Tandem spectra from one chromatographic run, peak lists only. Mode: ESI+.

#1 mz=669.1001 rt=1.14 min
112.0505 | 24
152.0498 | 7
320.1021 | 6
350.8657 | 7
391.9879 | 6
420.0746 | 9
508.0215 | 6
622.0321 | 100
623.0294 | 11
624.0165 | 8

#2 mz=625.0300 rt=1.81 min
477.9886 | 4
540.0054 | 13
558.0125 | 4
622.0274 | 100
623.0280 | 22

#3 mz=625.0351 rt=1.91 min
477.9861 | 7
540.0041 | 18
558.0165 | 4
622.0259 | 100
623.0291 | 30

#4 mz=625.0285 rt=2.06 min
455.9813 | 4
475.9911 | 4
477.9872 | 6
540.0043 | 19
558.0195 | 6
622.0264 | 100
623.0300 | 30

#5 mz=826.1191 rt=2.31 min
146.0591 | 5
156.0568 | 5
188.0719 | 44
189.0688 | 6
190.0763 | 5
205.0983 | 21
227.0752 | 7
422.1050 | 5
622.0249 | 100
623.0265 | 8

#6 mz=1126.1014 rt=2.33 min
146.0566 | 6
188.0682 | 73
189.0728 | 5
205.0964 | 100
206.1023 | 17
227.0806 | 6
922.0032 | 17
923.0081 | 6

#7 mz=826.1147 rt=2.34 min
170.0665 | 4
188.0710 | 71
189.0763 | 11
205.0952 | 27
622.0277 | 100
623.0334 | 15

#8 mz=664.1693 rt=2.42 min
184.0957 | 11
261.1174 | 15
293.0998 | 38
437.1567 | 63
438.1531 | 27
491.1624 | 12
566.1914 | 100
567.1949 | 13
568.1851 | 15
622.0288 | 30

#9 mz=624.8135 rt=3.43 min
540.0027 | 15
622.0289 | 100
623.0331 | 18

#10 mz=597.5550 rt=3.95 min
120.0814 | 19
129.1045 | 33
171.1113 | 12
221.1268 | 100
222.1263 | 14
226.1140 | 16
226.1547 | 40
249.1237 | 17
276.1721 | 16
331.1705 | 18

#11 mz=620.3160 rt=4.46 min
393.9630 | 23
413.9776 | 14
415.9742 | 13
455.2527 | 14
455.9893 | 24
475.9922 | 26
477.9874 | 30
540.0043 | 100
541.0236 | 15
558.0123 | 38

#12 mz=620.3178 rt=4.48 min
331.9596 | 10
352.9461 | 8
393.9686 | 15
413.9728 | 12
415.9758 | 21
455.9970 | 12
475.9878 | 16
477.9875 | 40
540.0042 | 100
558.0149 | 34

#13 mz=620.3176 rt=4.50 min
393.9693 | 20
413.9815 | 20
415.9686 | 10
455.2559 | 8
455.9812 | 16
475.9935 | 26
477.9909 | 26
540.0025 | 100
541.0023 | 10
558.0181 | 32

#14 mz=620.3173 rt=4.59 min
137.0950 | 32
179.0497 | 17
212.1136 | 19
333.1445 | 41
393.9659 | 23
413.9787 | 21
455.2541 | 49
475.9907 | 34
477.9852 | 59
540.0020 | 100

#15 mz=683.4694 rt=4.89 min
110.0742 | 4
120.0804 | 9
136.0759 | 9
159.0921 | 11
173.1215 | 6
233.0895 | 4
353.2283 | 100
354.2299 | 19
443.2570 | 10
622.0336 | 7

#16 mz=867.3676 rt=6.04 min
437.1929 | 6
453.1670 | 100
454.1698 | 20
455.1658 | 14

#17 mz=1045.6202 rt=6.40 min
104.1066 | 19
184.0726 | 10
520.3378 | 100
521.3433 | 37
522.3394 | 9
542.3137 | 14
544.3373 | 19
545.3392 | 6
568.3369 | 11
1041.6866 | 6

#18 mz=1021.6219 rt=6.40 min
104.1106 | 13
105.1141 | 8
184.0743 | 14
520.3417 | 100
521.3391 | 31
542.3159 | 26
544.3412 | 27
566.3158 | 13
568.3461 | 10
590.3161 | 16

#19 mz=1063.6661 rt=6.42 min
104.1060 | 29
184.0718 | 23
520.3375 | 100
521.3415 | 22
542.3187 | 63
543.3187 | 22
544.3358 | 77
545.3387 | 23
590.3169 | 22
1063.6630 | 44

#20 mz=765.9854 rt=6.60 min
104.1084 | 19
459.2436 | 14
460.2494 | 4
518.3174 | 100
519.3213 | 25

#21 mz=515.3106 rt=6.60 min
104.1080 | 36
146.9809 | 6
313.2709 | 4
459.2461 | 100
460.2516 | 7

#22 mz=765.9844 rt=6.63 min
104.1067 | 19
184.0784 | 6
459.2484 | 7
460.2504 | 5
496.3445 | 6
518.3188 | 100
519.3203 | 29
520.3143 | 4

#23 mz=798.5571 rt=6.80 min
104.1081 | 37
110.0764 | 6
184.0741 | 8
443.2499 | 52
444.2627 | 9
502.3242 | 100
503.3278 | 29
504.3393 | 5
505.3410 | 6
791.4182 | 6

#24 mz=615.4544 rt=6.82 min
301.2098 | 16
319.2217 | 100
320.2247 | 21

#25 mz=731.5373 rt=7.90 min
184.0725 | 50
377.2639 | 100
378.2655 | 18

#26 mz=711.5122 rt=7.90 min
184.0715 | 18
185.8945 | 4
186.0773 | 6
234.2337 | 4
357.2385 | 100
358.2440 | 15
377.2608 | 17

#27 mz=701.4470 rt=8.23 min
184.0726 | 38
373.2094 | 100
374.2133 | 18

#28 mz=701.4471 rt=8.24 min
184.0718 | 100
195.1013 | 4
205.2019 | 5
239.0845 | 5
307.2203 | 5
313.2026 | 4
371.1515 | 4
373.2089 | 85
374.2119 | 32
609.1510 | 4

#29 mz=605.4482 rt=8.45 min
111.0753 | 7
135.0026 | 9
177.1237 | 8
184.8908 | 10
209.1109 | 6
211.0687 | 7
252.1276 | 7
325.2104 | 100
326.2156 | 31
375.0837 | 6

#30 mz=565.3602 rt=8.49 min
124.0634 | 6
184.0792 | 6
211.1314 | 5
225.1372 | 5
281.1283 | 6
284.3010 | 5
311.3032 | 8
435.3001 | 12
437.3008 | 7
565.3631 | 100

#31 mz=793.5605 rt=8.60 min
89.0631 | 8
133.0854 | 7
143.1008 | 9
145.1212 | 8
147.1036 | 10
184.0724 | 100
185.0748 | 14
186.9975 | 7
366.3081 | 6
433.2715 | 7

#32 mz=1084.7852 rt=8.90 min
631.3283 | 5
721.4768 | 12
780.5542 | 100
781.5478 | 29
782.5588 | 13
783.5778 | 8
806.5630 | 6
1084.7935 | 10

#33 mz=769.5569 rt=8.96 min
101.0593 | 7
147.1051 | 7
184.0428 | 6
184.0732 | 100
185.0717 | 9
191.1243 | 8
305.1920 | 5
721.4801 | 8
758.5676 | 18
759.5622 | 17

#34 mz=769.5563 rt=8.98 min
184.0735 | 100
185.0824 | 12
187.1117 | 6
191.1248 | 10
237.1098 | 6
323.2113 | 7
627.5355 | 5
758.5686 | 17
759.5623 | 15
767.5070 | 6

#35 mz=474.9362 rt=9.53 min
135.0027 | 100
158.9633 | 6
270.9776 | 11
291.1111 | 5
347.1725 | 15
348.1780 | 6
417.3649 | 12
473.3935 | 8

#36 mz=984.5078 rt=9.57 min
164.9984 | 10
255.2141 | 8
326.0089 | 8
722.5154 | 11
780.4751 | 9
780.5477 | 100
781.5566 | 47
782.5645 | 9
783.5754 | 9
848.5488 | 25

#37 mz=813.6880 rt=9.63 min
124.9973 | 6
133.0857 | 13
143.1068 | 8
146.9826 | 7
147.1000 | 5
177.1094 | 6
184.0722 | 100
185.0773 | 19
186.0785 | 5
191.1249 | 4

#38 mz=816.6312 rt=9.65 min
125.0012 | 7
147.0996 | 14
167.1006 | 6
184.0719 | 100
185.0757 | 11
186.0805 | 7
213.1071 | 7
306.9615 | 6
314.9969 | 6
338.9639 | 6

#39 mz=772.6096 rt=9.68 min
123.0420 | 10
129.0802 | 8
133.0842 | 14
146.9805 | 14
184.0727 | 100
194.9996 | 7
237.1402 | 9
297.1262 | 8
430.9105 | 7
597.4719 | 11

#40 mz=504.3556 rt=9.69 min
135.0047 | 7
147.1166 | 8
235.0514 | 39
291.1134 | 65
292.1163 | 11
347.1743 | 100
348.1765 | 26
403.2331 | 14
404.2436 | 6
459.3046 | 7

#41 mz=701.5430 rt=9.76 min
121.1049 | 14
184.0602 | 10
195.0987 | 10
205.1417 | 12
226.9551 | 18
315.1954 | 34
316.1960 | 19
333.2027 | 91
334.2043 | 12
701.5499 | 100

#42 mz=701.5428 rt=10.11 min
135.0021 | 9
226.9509 | 6
315.1919 | 52
316.1928 | 13
333.2021 | 100
334.2043 | 20
683.5309 | 8
684.5323 | 9
701.5493 | 85

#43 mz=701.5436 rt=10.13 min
135.0026 | 12
226.9491 | 4
315.1917 | 51
316.1944 | 9
333.2021 | 100
334.2064 | 18
370.3513 | 8
683.5317 | 9
684.5350 | 9
701.5464 | 64

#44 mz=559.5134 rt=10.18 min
105.0702 | 2
123.0805 | 3
135.0004 | 12
158.9626 | 5
176.1172 | 3
181.0780 | 4
237.1050 | 4
319.1891 | 3
343.2220 | 2
559.5113 | 100

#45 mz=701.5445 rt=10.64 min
226.9449 | 30
270.9744 | 8
315.1896 | 30
317.1932 | 7
333.1585 | 7
333.2016 | 100
334.1950 | 7
369.3519 | 7
683.5326 | 11
701.5476 | 85

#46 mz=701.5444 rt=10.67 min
135.0064 | 8
158.9613 | 10
195.1008 | 7
216.9215 | 9
226.9462 | 7
315.1908 | 36
333.2009 | 100
334.2060 | 8
683.5411 | 10
701.5436 | 69

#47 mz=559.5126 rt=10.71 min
135.0019 | 18
158.9621 | 7
176.0650 | 8
200.9472 | 6
219.0246 | 4
223.0952 | 5
240.9220 | 4
447.3407 | 4
557.4988 | 6
559.5128 | 100

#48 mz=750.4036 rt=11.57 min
161.0960 | 4
191.0304 | 4
209.0728 | 4
253.1097 | 4
279.9847 | 5
709.2902 | 11
709.3812 | 100
710.3823 | 37
711.3791 | 42
712.3774 | 13

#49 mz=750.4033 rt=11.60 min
181.0821 | 6
291.1993 | 4
709.3175 | 9
709.3731 | 100
710.3823 | 46
711.3069 | 8
711.3805 | 31
712.3702 | 10
713.3948 | 4

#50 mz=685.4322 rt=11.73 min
123.0398 | 8
197.0801 | 19
205.0471 | 10
237.1108 | 8
317.2072 | 95
318.2110 | 13
319.2223 | 10
381.1491 | 8
534.2849 | 8
685.4315 | 100

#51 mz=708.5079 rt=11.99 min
495.2629 | 56
496.2650 | 24
551.3268 | 100
552.3251 | 34
607.3866 | 85
608.3912 | 39
609.3924 | 6
663.4578 | 56
664.4572 | 41
665.4365 | 6

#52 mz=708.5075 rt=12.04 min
495.2637 | 60
496.2668 | 19
551.3251 | 88
552.3273 | 31
607.3871 | 100
608.3896 | 38
609.3925 | 10
663.4509 | 70
664.4547 | 31
665.4575 | 8

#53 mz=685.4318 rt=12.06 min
317.2050 | 1
685.4319 | 100

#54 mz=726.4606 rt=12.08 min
685.4327 | 100
686.4362 | 46
687.4422 | 13

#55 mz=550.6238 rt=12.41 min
134.0167 | 4
135.0016 | 4
181.0801 | 5
189.0452 | 4
189.1136 | 3
215.0660 | 5
279.1552 | 3
298.3394 | 8
321.1248 | 3
550.6235 | 100

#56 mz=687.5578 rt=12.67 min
317.2052 | 100
318.2091 | 33
319.2281 | 7
329.1551 | 4
685.4323 | 50
685.5516 | 32
687.5594 | 9

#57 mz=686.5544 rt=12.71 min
317.2050 | 100
318.2086 | 25
322.1657 | 4
369.1859 | 5
427.2373 | 4
686.5500 | 32

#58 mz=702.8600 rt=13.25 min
158.9654 | 17
226.9510 | 100
362.9254 | 21
430.9106 | 11

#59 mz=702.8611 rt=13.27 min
158.9636 | 11
226.9508 | 100
362.9228 | 17
430.9101 | 7

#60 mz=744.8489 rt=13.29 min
90.9772 | 6
158.9674 | 8
200.9505 | 100
226.9500 | 40
310.9398 | 5
336.9257 | 39
378.8893 | 5
404.9142 | 18
472.9065 | 7
603.5302 | 5

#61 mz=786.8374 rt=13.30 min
158.9621 | 10
184.0717 | 100
185.0790 | 21
200.9523 | 11
226.9539 | 16
310.9312 | 8
336.9200 | 10
378.9077 | 11
446.9012 | 10
514.8826 | 10

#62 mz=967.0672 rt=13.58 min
126.9010 | 5
136.0710 | 4
156.0414 | 5
818.1420 | 7
921.7958 | 6
921.9301 | 4
922.0081 | 100
923.0027 | 18
923.0553 | 12
924.0126 | 9

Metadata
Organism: Mus musculus
MS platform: maXis 4G
Study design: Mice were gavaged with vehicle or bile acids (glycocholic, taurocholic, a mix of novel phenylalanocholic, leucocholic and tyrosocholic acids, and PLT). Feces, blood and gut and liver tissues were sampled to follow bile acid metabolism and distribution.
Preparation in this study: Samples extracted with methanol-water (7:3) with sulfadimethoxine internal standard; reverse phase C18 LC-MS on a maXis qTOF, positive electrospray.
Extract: methanol-water (7:3)
Material: esophagus
Treatment: vehicle
Data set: Bile acids gavage experiment
